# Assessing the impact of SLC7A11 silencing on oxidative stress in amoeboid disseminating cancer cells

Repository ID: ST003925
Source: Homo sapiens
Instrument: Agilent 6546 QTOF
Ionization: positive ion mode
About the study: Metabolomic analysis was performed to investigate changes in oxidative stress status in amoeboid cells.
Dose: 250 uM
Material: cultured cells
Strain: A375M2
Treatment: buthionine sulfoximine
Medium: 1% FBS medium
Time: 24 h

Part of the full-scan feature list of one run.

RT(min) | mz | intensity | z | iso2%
19.41 | 103.053 | 2.0e4 | - | -
19.41 | 881.531 | 1.9e4 | 1 | 26
19.41 | 105.033 | 1.7e4 | - | -
19.41 | 211.108 | 1.3e4 | - | -
19.41 | 381.144 | 1.2e4 | 1 | -
19.41 | 105.044 | 6.9e3 | - | -
19.41 | 213.126 | 5.1e3 | - | -
19.41 | 756.549 | 4.8e3 | - | -
19.41 | 273.146 | 4.6e3 | - | -
19.43 | 865.536 | 1.7e4 | 1 | 22
19.43 | 155.046 | 9.6e3 | - | -
19.43 | 191.142 | 4.6e3 | - | -
19.43 | 243.134 | 4.4e3 | - | -
19.44 | 321.239 | 7.5e3 | - | -
19.44 | 211.168 | 6.1e3 | - | -
19.44 | 438.377 | 5.0e3 | - | -
19.44 | 443.398 | 4.9e3 | - | -
19.44 | 535.398 | 4.8e3 | - | -
19.44 | 740.551 | 4.1e3 | - | -
19.46 | 790.569 | 7.4e3 | - | -
19.46 | 305.172 | 5.6e3 | - | -
19.48 | 199.111 | 7.6e3 | - | -
19.48 | 143.085 | 6.2e3 | - | -
19.48 | 293.208 | 5.0e3 | - | -
19.48 | 251.199 | 4.8e3 | - | -
19.48 | 239.147 | 4.7e3 | - | -
19.48 | 231.136 | 4.5e3 | - | -
19.48 | 136.061 | 4.5e3 | - | -
19.48 | 229.096 | 4.4e3 | - | -
19.48 | 854.569 | 4.2e3 | - | -
19.49 | 419.202 | 1.1e4 | - | -
19.49 | 435.196 | 9.9e3 | - | -
19.49 | 570.463 | 6.1e3 | - | -
19.49 | 795.541 | 4.9e3 | - | -
19.49 | 365.150 | 4.9e3 | - | -
19.49 | 107.085 | 4.4e3 | - | -
19.49 | 370.298 | 4.3e3 | - | -
19.49 | 334.168 | 4.2e3 | - | -
19.51 | 810.593 | 6.2e3 | - | -
19.51 | 195.121 | 4.9e3 | - | -
